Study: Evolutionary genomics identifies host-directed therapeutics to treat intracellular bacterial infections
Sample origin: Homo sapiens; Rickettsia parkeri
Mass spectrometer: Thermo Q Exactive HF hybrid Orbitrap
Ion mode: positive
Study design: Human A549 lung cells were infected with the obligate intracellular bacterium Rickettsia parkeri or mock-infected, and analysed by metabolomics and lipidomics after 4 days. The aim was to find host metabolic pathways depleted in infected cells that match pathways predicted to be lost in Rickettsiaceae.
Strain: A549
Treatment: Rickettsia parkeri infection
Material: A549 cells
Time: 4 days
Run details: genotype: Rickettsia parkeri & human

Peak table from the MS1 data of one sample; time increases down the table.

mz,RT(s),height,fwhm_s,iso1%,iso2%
102.0550,82,9.0e5,3,-,-
153.1274,82,8.6e5,2,-,-
97.0648,82,8.5e5,2,-,-
135.1168,82,8.2e5,2,-,-
270.1546,82,8.0e5,2,-,-
158.1175,82,7.9e5,2,-,-
387.2236,82,7.5e5,2,-,-
95.0855,82,6.4e5,2,-,-
132.0767,82,6.2e5,1,-,-
353.2323,82,6.0e5,2,-,-
153.0910,82,5.9e5,2,-,-
125.0960,82,5.8e5,1,-,-
142.0862,82,5.7e5,2,-,-
101.0597,82,5.3e5,2,-,-
183.1015,82,5.2e5,2,-,-
155.1065,82,5.2e5,2,-,-
115.0754,82,5.0e5,3,-,-
143.1066,82,5.0e5,2,-,-
141.0909,82,3.7e5,2,-,-
128.0706,82,3.0e5,3,-,-
154.0862,82,2.7e5,3,-,-
746.6048,83,2.6e6,2,41,-
564.3590,83,2.1e6,2,30,-
217.1045,83,2.0e6,2,-,-
720.5885,83,1.9e6,2,35,-
370.3679,83,1.9e6,2,-,-
332.1815,83,1.8e6,2,-,-
334.1429,83,1.8e6,2,-,-
788.6144,83,1.7e6,2,44,-
332.9106,83,1.7e6,11,-,-
246.1521,83,1.7e6,1,-,-
744.5892,83,1.6e6,2,48,-
368.4250,83,1.6e6,2,-,-
784.5844,83,1.6e6,2,63,-
229.1181,83,1.5e6,2,-,-
97.0396,83,1.5e6,2,-,-
433.8189,83,1.4e6,7,-,-
716.5584,83,1.3e6,2,-,-
327.2013,83,1.2e6,2,-,-
260.1679,83,1.2e6,2,-,-
756.5537,83,1.2e6,2,-,-
608.3853,83,1.2e6,2,-,-
233.1127,83,1.2e6,2,-,-
692.5581,83,1.1e6,2,-,-
235.0263,83,1.1e6,1,-,-
291.8842,83,1.0e6,11,-,-
458.2607,83,1.0e6,2,-,-
205.0170,83,1.0e6,3,-,-
258.2791,83,9.6e5,2,-,-
357.2357,83,9.2e5,2,40,-
366.7978,83,8.7e5,8,-,-
126.0914,83,8.7e5,2,-,-
214.2529,83,8.6e5,2,-,-
690.5424,83,7.9e5,2,-,-
86.0600,83,7.5e5,2,-,-
184.9890,83,7.5e5,8,-,-
72.0444,83,7.4e5,4,-,-
400.8449,83,7.2e5,8,-,-
398.3989,83,7.0e5,2,-,-
162.1124,83,6.2e5,2,-,-
171.9928,83,6.0e5,3,-,-
120.0655,83,5.9e5,2,-,-
81.3933,83,5.9e5,2,-,-
215.1021,83,5.8e5,2,-,-
107.0702,83,5.8e5,5,-,-
770.6043,83,5.3e5,2,-,-
832.4779,83,5.1e5,3,-,-
144.1019,83,4.4e5,3,-,-
435.8195,83,4.3e5,7,-,-
742.5743,83,4.3e5,2,-,-
137.9984,83,4.2e5,3,-,-
196.0168,83,4.2e5,3,-,-
130.5333,83,3.6e5,3,-,-
88.0505,83,3.3e5,4,-,-
90.0081,83,3.2e5,4,-,-
340.1965,83,3.1e5,2,-,-
109.5217,83,2.2e6,5,-,-
230.2478,83,1.9e6,2,-,-
405.8239,83,1.8e6,7,-,-
342.3364,83,1.4e6,2,-,-
286.8916,83,1.2e6,7,-,-
505.7492,83,1.2e6,7,-,-
401.2620,83,1.1e6,2,-,-
379.2487,83,1.1e6,2,-,-
246.8623,83,9.8e5,10,-,-
678.5074,83,9.4e5,2,-,-
652.4109,83,9.1e5,2,-,-
110.5184,83,8.4e5,4,-,-
68.9937,83,8.3e5,2,-,-
307.8995,83,7.8e5,12,-,-
423.2747,83,6.9e5,2,-,-
445.2884,83,6.3e5,2,-,-
149.0789,83,5.6e5,1,-,-
746.5683,83,5.3e5,2,-,-
100.9323,83,4.9e5,18,-,-
199.0005,83,2.6e5,3,-,-
77.9988,83,1.0e6,3,-,-
108.0808,83,6.5e5,2,-,-
314.3052,83,5.0e5,2,-,-
112.9668,83,4.5e5,5,-,-
89.0709,84,2.1e6,2,-,-
285.8934,84,2.0e6,10,-,-
327.9180,84,1.9e6,7,-,-
98.0136,84,1.2e6,4,-,-
364.7975,84,1.0e6,7,-,-
409.8200,84,8.0e5,9,-,-
143.0814,84,7.2e5,2,-,-
145.9791,84,4.2e5,2,-,-
431.8235,84,3.7e5,5,-,-
158.9722,84,3.4e5,9,-,-
183.0009,84,3.3e5,8,-,-
582.6575,84,2.4e5,4,-,-
130.0863,84,8.8e5,4,-,-
290.2687,84,8.3e5,6,-,-
184.5398,84,8.1e5,4,-,-
107.5173,84,5.8e5,6,-,-
400.3419,84,4.8e5,3,-,-
309.8949,84,4.2e5,8,-,-
121.0232,84,2.4e5,5,-,-
121.9661,84,1.6e6,3,-,-
196.1545,84,1.5e6,2,-,-
173.0783,84,1.1e6,2,-,-
128.9507,84,9.7e5,22,-,-
138.0913,84,7.2e5,3,-,-
214.1001,84,5.6e5,2,-,-
216.0953,84,4.7e5,17,-,-
199.1805,84,2.8e5,5,-,-
83.0604,85,2.2e6,11,-,-
464.7223,85,7.7e5,6,-,-
266.0069,85,7.3e5,2,-,-
306.9015,85,5.1e5,3,-,-
377.8290,85,5.0e5,7,-,-
122.0473,85,3.4e5,2,-,-
398.3263,85,3.4e5,4,-,-
287.8792,85,3.2e5,5,-,-
105.0447,85,2.8e5,3,-,-
80.0495,85,2.2e6,3,-,-
264.0064,85,1.2e6,3,-,-
318.7920,85,1.1e6,6,-,-
96.0443,85,9.1e5,2,-,-
122.6723,85,8.1e5,2,-,-
119.0604,85,7.9e5,2,-,-
123.4397,85,7.6e5,2,-,-
336.8024,85,7.4e5,7,-,-
389.2028,85,6.1e5,4,-,-
357.8231,85,5.5e5,7,-,-
507.7494,85,5.5e5,7,-,-
400.8217,85,4.7e5,8,-,-
409.9364,85,2.8e5,2,-,-
268.0022,85,2.7e5,2,-,-
219.9723,86,9.9e5,3,-,-
303.9039,86,6.5e5,6,-,-
80.0206,86,4.7e5,2,-,-
503.7535,86,3.7e5,7,-,-
403.8286,86,3.3e5,8,-,-
354.7685,86,2.6e5,9,-,-
407.8243,86,1.5e6,7,-,-
118.0862,86,9.3e5,4,-,-
132.1019,86,7.1e5,27,-,-
116.1434,86,6.1e5,7,-,-
178.9459,86,5.6e5,2,-,-
372.3105,86,4.7e5,3,-,-
287.8980,86,3.4e5,4,-,-
141.0657,86,3.4e5,16,-,-
304.9023,86,2.8e5,9,-,-
259.8939,86,2.3e5,3,-,-
157.1699,86,5.5e5,3,-,-
191.1543,86,5.1e5,7,-,-
302.9208,86,4.8e5,11,-,-
299.9125,86,4.3e5,11,-,-
397.7941,86,3.7e5,6,-,-
227.1753,87,6.5e5,4,-,-
370.2949,87,5.2e5,2,-,-
155.9936,87,3.9e5,6,-,-
316.8910,87,3.3e5,3,-,-
360.8207,87,3.2e5,6,-,-
204.0980,87,2.8e5,14,-,-
343.9236,87,2.4e5,4,-,-
110.5218,88,1.9e6,2,-,-
274.2739,88,1.6e6,3,18,-
103.9556,88,1.2e6,49,-,-
182.9758,88,9.8e5,13,-,-
313.1432,88,9.1e5,34,-,-
354.9317,88,8.9e5,25,-,-
88.1121,88,8.5e5,11,-,-
395.7952,88,6.6e5,10,-,-
300.9205,88,5.4e5,11,-,-
318.9076,88,3.5e5,15,-,-
125.1072,88,3.3e5,10,-,-
200.9723,88,3.3e5,11,-,-
137.9983,88,2.9e5,4,-,-
112.0179,88,1.2e6,17,-,-
182.9774,88,6.8e5,5,-,-
209.9459,88,5.4e5,10,-,-
187.9991,88,4.7e5,3,-,-
192.1382,88,4.4e5,20,-,-
219.1742,88,3.9e5,9,-,-
334.9100,88,3.5e5,6,-,-
300.8970,88,3.3e5,4,-,-
70.0652,88,3.0e5,7,-,-
